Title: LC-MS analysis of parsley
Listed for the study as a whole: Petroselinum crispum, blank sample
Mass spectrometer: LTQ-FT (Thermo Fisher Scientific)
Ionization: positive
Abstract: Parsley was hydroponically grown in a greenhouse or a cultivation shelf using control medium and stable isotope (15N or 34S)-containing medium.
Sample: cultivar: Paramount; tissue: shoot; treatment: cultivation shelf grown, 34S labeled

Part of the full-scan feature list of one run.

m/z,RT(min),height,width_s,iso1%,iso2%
829.223,42.25,1.2e5,12,30,4
727.212,42.25,8.7e4,23,22,-
626.249,42.25,2.7e4,12,19,-
484.277,42.29,1.1e5,14,12,-
370.245,42.29,9.8e4,16,10,-
449.240,42.29,7.4e4,14,12,-
342.213,42.29,5.6e4,14,8,-
287.186,42.29,2.4e4,12,9,-
455.251,42.33,9.2e4,21,-,-
323.208,42.33,1.6e4,11,-,-
363.143,42.33,1.6e4,14,-,-
513.257,42.37,7.9e4,18,11,-
501.176,42.37,2.4e4,27,17,-
508.278,42.37,2.2e4,34,16,-
373.224,42.37,1.6e4,14,-,-
536.210,42.41,2.8e4,14,23,-
458.178,42.41,2.5e4,11,15,-
549.244,42.41,1.7e4,11,44,-
1071.329,42.45,2.1e4,13,39,12
693.252,42.55,1.3e5,11,5,-
690.216,42.55,1.3e5,15,42,8
581.154,42.55,8.3e4,15,16,-
640.721,42.55,5.9e4,11,54,-
691.196,42.55,2.4e4,11,-,-
691.268,42.55,2.2e4,13,-,-
369.119,42.59,1.1e5,48,13,-
393.120,42.67,7.5e4,16,10,-
411.131,42.67,6.8e4,16,12,-
611.164,42.67,4.8e4,13,16,-
629.152,42.67,3.9e4,13,19,-
586.181,42.67,2.1e4,21,20,-
827.342,42.67,1.7e4,42,37,-
341.140,42.70,8.4e4,15,12,-
522.294,42.70,3.1e4,13,19,-
377.182,42.70,3.0e4,13,14,-
323.129,42.70,2.2e4,17,14,-
311.129,42.74,6.6e4,15,12,-
503.180,42.74,6.1e4,15,21,-
699.285,42.74,3.5e4,11,32,-
503.205,42.74,2.7e4,15,25,-
503.167,42.74,2.3e4,17,24,-
861.439,42.78,2.9e4,31,25,-
437.219,42.81,2.2e4,15,20,-
441.235,42.84,4.5e4,14,13,-
979.283,42.84,2.4e4,17,42,-
551.143,42.87,2.9e4,14,20,-
323.076,42.87,2.4e4,21,-,-
771.407,42.87,1.9e4,19,30,-
433.173,42.87,1.6e4,21,-,-
697.249,42.91,5.4e4,13,20,-
711.182,42.91,3.0e4,13,22,-
540.247,42.91,1.9e4,15,23,-
641.175,42.91,1.7e4,15,22,-
471.152,42.95,9.5e4,24,10,7
513.257,42.95,7.5e4,16,12,-
488.179,42.95,7.2e4,24,11,-
307.104,42.95,3.7e4,24,-,-
653.286,42.95,2.8e4,13,21,-
616.264,42.95,1.6e4,13,22,-
643.320,42.98,3.6e4,11,21,-
467.287,42.98,2.1e4,14,-,-
773.422,42.98,2.0e4,12,31,-
585.241,43.06,3.7e4,14,16,-
537.330,43.06,2.1e4,14,20,-
401.182,43.06,2.1e4,16,16,-
391.198,43.06,1.9e4,14,13,-
596.163,43.06,1.9e4,16,23,-
406.245,43.06,1.6e4,14,-,-
639.159,43.10,3.9e4,12,16,-
499.241,43.10,2.5e4,16,13,-
370.187,43.14,7.5e4,14,10,-
473.204,43.14,4.1e4,16,12,6
346.126,43.14,1.6e4,9,-,-
511.147,43.18,1.8e4,19,18,-
754.186,43.22,3.2e4,12,23,-
685.405,43.22,2.5e4,16,29,-
536.136,43.22,2.3e4,14,-,-
683.297,43.22,1.7e4,14,26,-
412.220,43.26,3.6e4,37,12,-
492.210,43.26,3.1e4,14,12,-
475.219,43.30,1.1e5,23,13,-
722.260,43.30,1.1e5,11,-,-
479.275,43.30,8.6e4,11,38,-
457.245,43.30,7.2e4,14,12,-
415.161,43.34,9.6e4,25,12,-
789.229,43.34,3.0e4,11,24,-
467.251,43.34,2.7e4,25,15,-
720.227,43.34,2.3e4,14,36,-
434.204,43.37,4.3e4,21,11,-
501.235,43.37,3.8e4,14,16,25
548.309,43.37,3.0e4,14,19,-
349.141,43.37,1.8e4,16,19,-
571.263,43.37,1.6e4,14,21,-
516.147,43.41,4.1e4,14,14,-
516.210,43.41,3.1e4,16,15,-
497.116,43.41,2.7e4,16,13,-
587.164,43.41,1.7e4,16,20,-
455.134,43.41,1.7e4,21,13,-
395.076,43.45,4.4e4,20,9,-
339.109,43.45,3.9e4,20,14,-
